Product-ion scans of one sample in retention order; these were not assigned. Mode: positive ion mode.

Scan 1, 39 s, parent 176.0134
55.9352   328
78.9976   107
97.0080   428
106.9922   438
125.0025   999
128.9507   240
135.9453   122
146.9611   168
158.0026   221
176.0137   115

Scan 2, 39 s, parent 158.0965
55.9352   518
72.9378   104
78.9975   127
97.0080   635
106.9922   420
111.9685   137
125.0025   999
128.9505   144
135.9451   107
158.0962   833

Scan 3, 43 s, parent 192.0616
68.9830   73
82.0145   65
86.9934   129
100.0247   202
105.0036   103
110.0088   118
118.0352   45
124.9228   62
128.0193   999
146.0298   158

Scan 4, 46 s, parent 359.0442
62.9825   221
67.8831   60
122.9247   48
132.0035   92
199.9902   97
204.0249   77
255.0322   47
269.0483   240
301.0372   79
359.0432   999

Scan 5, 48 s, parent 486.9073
67.9500   76
112.8960   214
412.9758   33
436.2744   24
450.9286   999
486.9048   318

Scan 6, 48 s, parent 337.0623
62.9825   55
132.0032   117
138.0525   42
146.0187   54
175.0450   43
178.0085   32
203.0763   64
204.0242   132
279.0559   99
337.0613   999

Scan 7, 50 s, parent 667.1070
162.9961   32
277.8966   31
285.0205   36
285.1240   33
303.0316   46
315.0793   482
331.0530   164
375.0164   949
558.9313   41
667.1061   999

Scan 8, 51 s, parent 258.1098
60.0816   99
71.0736   19
86.0970   157
98.9846   15
104.1073   999
124.9999   161
184.0732   68
258.1097   252

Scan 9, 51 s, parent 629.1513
62.9825   46
132.0033   130
138.0523   42
146.0188   46
203.0765   72
204.0240   128
279.0560   89
315.0791   163
337.0614   999
629.1513   314

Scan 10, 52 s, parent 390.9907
56.9655   217
61.0223   53
69.0015   82
225.0553   49
243.0650   87
287.0541   93
331.0443   461
332.9919   53
336.3243   54
390.9911   999

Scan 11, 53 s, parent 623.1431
56.9656   196
199.0752   34
225.0549   91
243.0650   70
269.0439   60
287.0550   181
305.0656   60
331.0526   999
509.8795   29
623.1338   220

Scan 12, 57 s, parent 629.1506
62.9824   43
132.0034   106
146.0189   37
175.0448   41
203.0773   69
204.0246   133
279.0563   95
315.0789   163
337.0612   999
629.1518   345

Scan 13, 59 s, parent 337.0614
62.9824   50
132.0034   145
138.0522   63
146.0185   53
175.0454   42
178.0084   51
203.0761   47
204.0240   155
279.0553   114
337.0613   999

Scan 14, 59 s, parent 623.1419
56.9655   406
164.0231   53
199.0752   66
225.0547   162
243.0653   141
269.0436   120
287.0547   453
305.0656   144
331.0516   999
623.1350   444

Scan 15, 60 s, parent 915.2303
56.9656   114
199.0753   33
225.0545   77
243.0652   96
269.0444   43
287.0544   156
305.0653   39
312.3666   18
331.0520   999
623.1355   221

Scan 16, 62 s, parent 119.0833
55.0550   67
56.0584   177
72.0814   294
73.0847   999
102.0552   15

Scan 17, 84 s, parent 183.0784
91.0546   78
92.0579   176
96.0529   55
120.0526   330
123.0440   153
124.0475   400
136.0755   132
137.0791   999
148.0473   172
166.0578   480

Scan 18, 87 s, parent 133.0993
63.0331   11
69.0706   39
70.0739   176
86.0970   209
87.1002   999

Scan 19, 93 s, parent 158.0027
53.0394   89
55.9352   67
78.9976   125
88.0397   33
95.0495   87
97.0080   644
106.9922   435
111.9684   55
125.0026   999
141.0001   29

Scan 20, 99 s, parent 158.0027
53.0394   160
55.9353   105
70.9424   68
78.9975   105
95.0495   94
97.0080   668
106.9922   453
111.9686   82
125.0026   999
141.0183   74

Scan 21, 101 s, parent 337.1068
97.0081   101
116.9664   150
123.0233   730
141.9980   114
147.0229   225
165.0337   637
191.0494   313
233.0598   999
267.0461   68
311.0340   142

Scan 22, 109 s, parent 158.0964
53.0394   94
55.9352   148
70.9424   43
78.9976   151
95.0495   70
97.0080   661
106.9923   463
111.9685   60
125.0026   999
158.0963   822

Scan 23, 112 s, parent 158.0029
53.0394   91
55.9352   104
70.9424   39
78.9976   130
95.0495   63
97.0080   599
106.9922   445
111.9686   74
125.0026   999
141.0004   35

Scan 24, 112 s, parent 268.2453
59.0320   29
61.0111   35
73.0475   28
75.0267   63
77.0424   86
91.0578   112
93.0371   94
105.0732   29
136.0617   999
245.2297   77

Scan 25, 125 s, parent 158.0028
53.0394   98
55.9352   112
70.9424   47
78.9976   113
95.0496   73
97.0080   649
106.9922   478
111.9685   60
125.0026   999
141.0003   36

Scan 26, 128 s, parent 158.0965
53.0395   98
55.9352   158
78.9977   139
95.0496   79
97.0080   626
106.9922   458
111.9685   86
125.0026   999
141.0180   56
158.0963   858

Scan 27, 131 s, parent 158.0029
53.0394   104
55.9352   122
70.9423   37
78.9976   134
95.0495   59
97.0080   637
106.9923   430
111.9684   64
125.0026   999
128.9507   41

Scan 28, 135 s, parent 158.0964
53.0394   94
55.9352   195
78.9976   113
95.0494   69
97.0080   596
106.9922   426
111.9685   66
125.0025   999
128.9510   61
158.0963   768

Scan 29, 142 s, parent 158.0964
53.0394   125
55.9352   209
78.9976   112
95.0497   79
97.0080   636
106.9922   461
111.9683   77
125.0026   999
128.9508   52
158.0963   772

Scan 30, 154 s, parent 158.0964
53.0394   94
55.9352   197
70.9423   50
78.9976   108
95.0496   53
97.0080   579
106.9922   411
111.9685   78
125.0026   999
158.0963   716

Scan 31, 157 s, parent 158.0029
53.0394   98
55.9352   162
70.9425   46
78.9975   130
95.0496   63
97.0080   674
106.9922   462
111.9686   92
125.0025   999
128.9510   52

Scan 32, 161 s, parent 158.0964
53.0394   84
55.9352   207
78.9976   123
95.0495   63
97.0080   656
106.9922   435
111.9687   72
125.0026   999
128.9509   63
158.0962   725

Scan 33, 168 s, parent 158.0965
53.0394   80
55.9352   211
78.9975   112
95.0495   57
97.0080   667
106.9922   425
111.9686   94
125.0026   999
128.9510   55
158.0963   780

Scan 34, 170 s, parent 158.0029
53.0394   109
55.9352   145
70.9425   63
78.9975   121
95.0496   68
97.0080   679
106.9922   448
111.9687   101
125.0026   999
129.9789   44

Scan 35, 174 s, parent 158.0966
53.0395   72
55.9352   183
70.9427   60
78.9977   124
97.0081   642
106.9923   462
111.9688   84
125.0027   999
128.9508   60
158.0965   698

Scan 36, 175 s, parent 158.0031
53.0394   84
55.9352   143
70.9425   65
78.9977   121
95.0496   60
97.0081   648
106.9923   473
111.9684   80
125.0027   999
128.9509   45

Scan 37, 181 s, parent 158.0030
53.0394   85
55.9352   183
70.9425   47
78.9977   115
95.0495   68
97.0081   650
106.9923   456
111.9686   82
125.0027   999
128.9508   59

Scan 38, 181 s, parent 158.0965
53.0395   101
55.9352   204
78.9976   114
95.0496   87
97.0081   624
106.9923   459
111.9688   66
125.0027   999
128.9507   81
158.0965   750

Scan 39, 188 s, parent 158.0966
53.0394   106
55.9352   232
70.9424   64
78.9977   131
95.0497   71
97.0080   620
106.9922   418
111.9687   92
125.0026   999
158.0964   701

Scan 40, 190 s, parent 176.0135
55.9352   139
78.9977   100
97.0080   446
102.0553   50
106.9922   453
125.0026   999
128.9508   91
146.9611   51
158.0027   231
176.0133   135

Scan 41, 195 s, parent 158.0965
53.0394   96
55.9352   197
78.9976   123
95.0495   78
97.0080   634
106.9922   430
111.9686   83
125.0025   999
128.9508   78
158.0962   740

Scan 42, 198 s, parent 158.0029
53.0394   95
55.9352   153
70.9424   58
78.9976   122
95.0495   64
97.0080   654
106.9922   453
111.9684   102
125.0026   999
129.9788   55

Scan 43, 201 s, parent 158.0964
53.0394   93
55.9352   231
78.9976   126
95.0495   66
97.0080   606
106.9922   441
111.9686   80
125.0026   999
128.9508   57
158.0963   691

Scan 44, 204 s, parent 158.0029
53.0394   101
55.9352   142
70.9425   56
78.9975   111
95.0495   62
97.0080   595
106.9922   458
111.9683   90
125.0026   999
128.9507   43

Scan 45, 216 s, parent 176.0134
55.9352   155
78.9976   81
97.0081   439
106.9923   454
125.0026   999
128.9507   136
135.9452   40
146.9610   95
158.0029   222
176.0132   131

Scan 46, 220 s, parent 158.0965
53.0394   105
55.9352   226
78.9975   140
95.0495   63
97.0080   657
106.9922   446
111.9684   95
125.0026   999
128.9507   91
158.0963   785

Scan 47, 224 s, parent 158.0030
53.0394   99
55.9352   174
70.9425   55
78.9977   115
95.0498   62
97.0081   552
106.9923   429
111.9685   85
125.0027   999
128.9506   63

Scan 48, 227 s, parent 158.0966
53.0394   109
55.9352   245
78.9977   140
95.0498   72
97.0081   653
106.9924   454
111.9687   89
125.0027   999
128.9510   74
158.0964   711

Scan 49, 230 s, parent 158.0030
53.0394   112
55.9352   149
70.9425   62
78.9976   152
95.0494   66
97.0081   648
106.9923   465
111.9686   111
125.0026   999
128.9506   44

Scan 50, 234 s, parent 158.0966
53.0394   120
55.9352   253
78.9977   123
95.0496   77
97.0081   654
106.9923   419
111.9687   113
125.0027   999
128.9506   74
158.0964   743

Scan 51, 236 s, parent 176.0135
55.9352   157
78.9976   106
97.0080   433
106.9923   444
125.0027   999
128.9509   114
135.9454   49
146.9612   71
158.0030   270
176.0136   127

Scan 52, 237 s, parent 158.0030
53.0395   87
55.9352   189
70.9425   51
78.9977   132
95.0496   60
97.0080   672
106.9923   452
111.9686   78
125.0026   999
128.9509   58

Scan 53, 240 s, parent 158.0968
53.0396   116
55.9353   254
78.9978   120
95.0496   69
97.0082   591
106.9925   408
111.9688   87
125.0029   999
128.9508   71
158.0967   673

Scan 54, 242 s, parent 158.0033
53.0395   83
55.9353   170
70.9426   65
78.9978   129
95.0498   66
97.0082   679
106.9925   425
111.9686   94
125.0029   999
129.9792   50

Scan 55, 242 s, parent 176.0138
55.9353   160
78.9978   79
97.0083   444
106.9925   469
125.0029   999
128.9512   90
135.9453   54
146.9617   93
158.0031   217
176.0139   104

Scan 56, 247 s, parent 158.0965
53.0394   111
55.9353   269
78.9977   131
95.0497   63
97.0081   660
106.9923   463
111.9687   74
125.0027   999
128.9511   83
158.0964   675

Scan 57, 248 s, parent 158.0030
53.0394   82
55.9352   134
70.9424   42
78.9976   118
95.0496   48
97.0080   620
106.9923   406
111.9684   55
125.0026   999
128.9507   51

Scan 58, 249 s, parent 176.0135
55.9352   137
78.9975   120
88.9688   39
97.0081   425
106.9923   451
125.0026   999
128.9507   110
146.9612   65
158.0030   242
176.0132   100

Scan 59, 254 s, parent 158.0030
53.0394   62
55.9352   109
78.9977   129
95.0497   35
97.0081   666
106.9923   437
125.0027   999
128.9508   30
135.9451   23
158.0029   24

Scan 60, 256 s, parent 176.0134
55.9353   73
78.9978   107
97.0080   468
102.0553   32
106.9923   499
125.0027   999
128.9508   63
146.9613   44
158.0028   223
176.0138   129

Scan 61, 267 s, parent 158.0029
53.0393   43
55.9352   72
70.0658   31
78.9976   116
97.0081   597
98.0605   32
106.9923   416
125.0027   999
130.0079   30
148.0187   41

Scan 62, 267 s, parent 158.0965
53.0394   42
55.9352   118
70.0657   38
78.9977   147
97.0081   689
106.9923   454
125.0027   999
128.9508   39
148.0187   38
158.0964   689

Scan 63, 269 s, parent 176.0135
55.9353   41
78.9977   96
97.0081   449
102.0551   35
106.9923   491
125.0026   999
130.0083   38
148.0185   52
158.0028   240
176.0132   102

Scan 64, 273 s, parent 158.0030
53.0393   22
55.9352   78
78.9976   110
95.0496   28
97.0080   624
106.9923   449
125.0026   999
130.0079   37
148.0183   41
158.0033   24

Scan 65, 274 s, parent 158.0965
53.0394   30
55.9352   79
78.9976   130
97.0080   623
106.9923   414
120.0236   26
125.0027   999
141.0184   26
148.0184   36
158.0964   724

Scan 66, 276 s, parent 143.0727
69.0344   129
77.9443   60
97.0081   87
117.0705   86
120.0239   272
143.0727   999

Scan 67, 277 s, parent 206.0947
118.0656   80
119.0688   143
133.0841   59
145.0843   118
146.0598   152
147.0635   546
160.0954   77
171.0633   44
188.0706   48
189.0739   999

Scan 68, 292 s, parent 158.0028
55.9351   42
78.9976   150
95.0859   48
97.0081   585
106.9923   418
120.0235   31
125.0027   999
130.0079   46
141.0179   31
148.0188   62

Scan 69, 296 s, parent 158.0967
55.9351   58
78.9977   150
95.0859   76
97.0080   589
106.9923   392
120.0235   35
125.0026   856
130.0078   50
148.0183   49
158.0964   999

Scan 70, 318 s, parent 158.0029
55.9351   41
78.9977   131
95.0498   36
97.0080   727
106.9923   476
120.0239   42
125.0026   999
130.0077   65
141.0179   36
148.0188   87

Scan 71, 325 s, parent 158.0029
78.9977   123
97.0081   694
106.9923   430
120.0237   51
125.0026   999
130.0085   97
130.0654   56
141.0184   32
148.0182   100
158.0022   34

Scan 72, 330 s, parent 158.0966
55.9353   29
78.9977   92
97.0081   449
106.9923   269
120.0236   45
125.0027   592
130.0077   55
141.0182   31
148.0185   78
158.0964   999

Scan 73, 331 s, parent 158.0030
55.9351   19
78.9976   134
97.0081   606
106.9923   417
120.0237   45
125.0027   999
130.0082   116
141.0182   27
148.0185   118
158.0032   38

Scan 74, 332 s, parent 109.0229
67.0551   999
68.0502   366
70.9572   317
72.9379   398

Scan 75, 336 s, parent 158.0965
55.9351   22
78.9978   75
97.0081   403
106.9923   271
120.0237   43
125.0026   633
130.0082   50
141.0184   29
148.0185   85
158.0964   999

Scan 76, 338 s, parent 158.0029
55.9352   43
78.9977   114
97.0081   622
106.9923   463
120.0240   92
125.0027   999
130.0083   81
141.0182   29
148.0181   97
158.0030   28

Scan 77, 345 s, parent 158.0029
55.9352   47
78.9977   121
95.0855   24
97.0081   741
106.9923   438
120.0239   72
125.0026   999
130.0082   92
141.0180   35
148.0182   100

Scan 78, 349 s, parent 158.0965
55.9352   30
78.9978   117
97.0081   449
106.9923   305
120.0237   56
125.0027   721
130.0084   59
141.0182   53
148.0186   89
158.0964   999

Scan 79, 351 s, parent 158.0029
68.8804   42
78.9976   118
97.0080   649
106.9923   457
120.0239   83
125.0026   999
130.0080   74
141.0176   32
148.0182   110
158.0032   30

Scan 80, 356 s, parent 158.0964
68.8999   26
78.9978   77
97.0081   458
106.9923   302
120.0233   59
125.0027   610
130.0080   53
141.0182   40
148.0184   79
158.0964   999

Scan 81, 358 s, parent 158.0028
55.9353   27
78.9976   97
97.0081   637
106.9923   395
120.0236   78
125.0027   999
130.0080   67
141.0182   52
148.0182   126
158.0029   35

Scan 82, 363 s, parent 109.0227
67.0549   999
68.0501   307
97.8743   287
103.9604   323
106.0034   319

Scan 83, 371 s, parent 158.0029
53.0396   27
55.9351   27
78.9976   164
97.0081   625
106.9923   441
120.0237   71
125.0027   999
130.0081   100
141.0179   42
148.0185   100

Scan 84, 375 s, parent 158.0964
55.9352   36
78.9976   88
97.0081   467
106.9923   333
120.0239   28
125.0027   734
130.0083   77
141.0184   27
148.0183   100
158.0965   999

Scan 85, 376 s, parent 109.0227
67.0550   999
81.0707   601
88.9359   382
106.9694   386

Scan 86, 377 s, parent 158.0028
55.9352   30
68.0428   57
78.9977   130
97.0081   709
106.9923   443
120.0239   77
125.0027   999
130.0081   81
141.0182   52
148.0182   146

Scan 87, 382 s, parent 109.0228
67.0550   999
68.0502   517
72.9377   549

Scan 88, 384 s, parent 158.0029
55.9352   36
60.9871   19
78.9976   131
97.0081   623
106.9923   448
120.0240   88
125.0027   999
130.0082   98
141.0182   48
148.0185   172

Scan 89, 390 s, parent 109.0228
53.9376   290
67.0551   999
68.0505   421
81.0707   532

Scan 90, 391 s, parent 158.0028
53.0393   27
55.9351   34
78.9977   148
97.0081   726
106.9923   474
120.0237   61
125.0027   999
130.0079   134
141.0182   59
148.0184   180

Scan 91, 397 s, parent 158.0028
55.9352   27
78.9976   166
97.0081   689
106.9923   424
120.0239   76
125.0027   999
130.0081   95
141.0181   39
148.0181   143
158.0024   34

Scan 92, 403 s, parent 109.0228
67.0550   945
67.9273   999
67.9305   346

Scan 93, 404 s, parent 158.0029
57.0708   27
78.9976   125
97.0081   689
106.9923   462
120.0239   92
125.0027   999
130.0082   123
141.0180   46
148.0182   171
158.0026   25

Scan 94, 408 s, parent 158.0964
55.9352   24
78.9977   81
97.0081   440
106.9922   301
120.0238   48
125.0027   635
130.0079   68
141.0179   38
148.0186   110
158.0965   999

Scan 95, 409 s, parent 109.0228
67.0550   999
68.0501   491
81.0705   946
87.0047   532

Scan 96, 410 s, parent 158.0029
55.9353   28
78.9977   156
95.0496   31
97.0080   654
106.9923   476
120.0236   80
125.0027   999
130.0078   111
141.0190   25
148.0185   148

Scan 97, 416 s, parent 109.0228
53.0497   296
67.0549   999
72.9378   459
81.0707   444
87.0047   755
90.0744   302
90.9485   393

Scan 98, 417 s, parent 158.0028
78.9975   173
97.0081   698
102.0138   22
106.9923   489
120.0240   101
125.0027   999
130.0080   98
141.0181   60
148.0186   149
158.0029   38

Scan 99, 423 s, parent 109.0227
51.0352   274
67.0550   999
68.0501   326
81.0703   644

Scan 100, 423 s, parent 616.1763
332.9074   36
483.1278   96
497.1405   172
498.1505   462
557.1624   478
616.1764   999

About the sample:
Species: Mus musculus domesticus
Acquired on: Q Exactive
Study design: Mouse serum was profiled by metabolomics to see effects of prebiotic feeding for 3 weeks or a 3-day antibiotic treatment.
Material: serum
Title: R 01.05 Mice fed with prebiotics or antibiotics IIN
